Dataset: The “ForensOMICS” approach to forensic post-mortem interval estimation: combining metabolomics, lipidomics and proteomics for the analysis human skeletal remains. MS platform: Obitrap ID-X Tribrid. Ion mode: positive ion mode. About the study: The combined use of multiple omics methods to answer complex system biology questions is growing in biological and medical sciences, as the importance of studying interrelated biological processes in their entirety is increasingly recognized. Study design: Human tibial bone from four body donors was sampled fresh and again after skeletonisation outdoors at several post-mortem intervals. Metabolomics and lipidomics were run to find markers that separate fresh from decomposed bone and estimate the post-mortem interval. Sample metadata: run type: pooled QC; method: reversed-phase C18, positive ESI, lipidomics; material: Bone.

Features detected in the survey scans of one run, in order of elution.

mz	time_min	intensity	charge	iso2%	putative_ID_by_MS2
836.769	12.67	2.4e7	1	19	TG 49:1, C52H98O6 [M+NH4]+
890.812	12.67	1.8e7	1	17
867.740	12.67	6.4e6	1	24
952.832	12.67	5.3e6	1	-	TG 58:6, C61H106O6 [M+NH4]+
841.724	12.67	2.7e6	1	19	C52H98O6 [M+Na]+
888.800	12.70	4.6e7	1	-	TG 53:3, C56H102O6 [M+NH4]+
916.830	12.71	1.1e7	1	24
914.816	12.71	6.5e6	1	-	TG 55:4, C58H104O6 [M+NH4]+
893.755	12.71	5.9e6	1	15	C56H102O6 [M+Na]+
513.387	12.75	2.5e6	-	-
557.915	12.81	3.0e6	1	-
924.138	12.86	2.3e6	-	-
881.755	12.90	1.5e7	1	20	C55H102O6 [M+Na]+
603.535	12.90	2.4e6	1	-
876.800	12.91	5.6e8	1	21	TG 52:2, C55H102O6 [M+NH4]+
902.816	12.91	3.7e8	1	28	TG 54:3, C57H104O6 [M+NH4]+
850.785	12.91	1.5e8	1	18
855.740	12.91	4.9e6	1	-
577.519	12.91	2.9e6	1	-
824.769	12.92	1.0e7	1	17
901.624	12.92	3.5e6	1	-
1124.823	12.92	3.1e6	1	30
874.784	12.93	2.8e6	-	-
928.831	12.93	1.6e7	-	-	TG 56:4, C59H106O6 [M+NH4]+
1168.849	12.93	3.9e6	-	-
930.846	12.98	2.9e7	1	25
907.771	12.98	1.4e7	1	21	C57H104O6 [M+Na]+
929.834	12.98	1.0e7	-	-
919.849	13.12	4.0e6	-	-
954.847	13.12	2.4e6	1	-	TG 58:5, C61H108O6 [M+NH4]+
918.845	13.15	6.7e6	-	-
895.771	13.15	4.9e6	1	21	C56H104O6 [M+Na]+
890.816	13.15	2.9e7	1	25	TG 53:2, C56H104O6 [M+NH4]+
864.800	13.15	1.4e7	1	20	TG 51:1, C54H102O6 [M+NH4]+
916.831	13.15	7.4e6	1	-	TG 55:3, C58H106O6 [M+NH4]+
834.790	13.16	2.5e6	1	-
860.805	13.18	2.6e6	1	-	C55H106NO5+
874.784	13.31	2.3e7	1	-
876.798	13.31	2.1e7	1	-	C55H102O6 [M+NH4]+
902.815	13.31	1.7e7	1	-	C57H108NO6+
900.800	13.31	1.4e7	-	-
850.782	13.31	5.2e6	-	-
935.802	13.31	3.1e6	1	24
928.831	13.31	2.6e6	1	-
958.878	13.32	4.5e6	1	26
930.847	13.33	2.8e7	1	-
909.787	13.36	1.3e7	1	22	C57H106O6 [M+Na]+
904.832	13.39	2.2e8	1	26	TG 54:2, C57H106O6 [M+NH4]+
932.861	13.39	3.0e7	1	20
878.816	13.39	1.1e8	1	21	TG 52:1, C55H104O6 [M+NH4]+
852.800	13.40	1.1e7	1	17
883.771	13.40	7.0e6	1	19	C55H104O6 [M+Na]+
892.831	13.52	3.6e6	-	-	TG 53:1, C56H106O6 [M+NH4]+
844.084	13.55	2.6e6	-	-
886.821	13.55	2.3e6	1	-
918.847	13.59	3.8e6	1	-	TG 55:2, C58H108O6 [M+NH4]+
893.835	13.59	2.4e6	1	-
862.821	13.65	4.9e6	1	-	C55H108NO5+
836.805	13.66	4.3e6	1	20	C53H106NO5+
960.892	13.81	2.6e6	1	19
932.863	13.82	1.3e7	1	-	TG 56:2, C59H110O6 [M+NH4]+
906.847	13.85	1.9e7	1	22	TG 54:1, C57H108O6 [M+NH4]+
911.802	13.85	3.8e6	1	-	C57H108NaO6+
935.880	13.85	2.3e6	1	-
880.831	13.86	3.1e6	1	24	TG 52:0, C55H106O6 [M+NH4]+
876.799	14.15	7.5e6	1	-	TG 52:2, C55H102O6 [M+NH4]+
874.784	14.15	6.7e6	-	-	TG 52:3, C55H100O6 [M+NH4]+
902.815	14.15	6.0e6	1	-	TG 54:3, C57H104O6 [M+NH4]+
900.800	14.15	3.6e6	1	-
876.798	14.27	3.9e6	1	-
874.784	14.27	3.9e6	1	-	TG 52:3, C55H100O6 [M+NH4]+
902.814	14.27	2.8e6	1	-
876.799	14.43	2.4e6	1	-
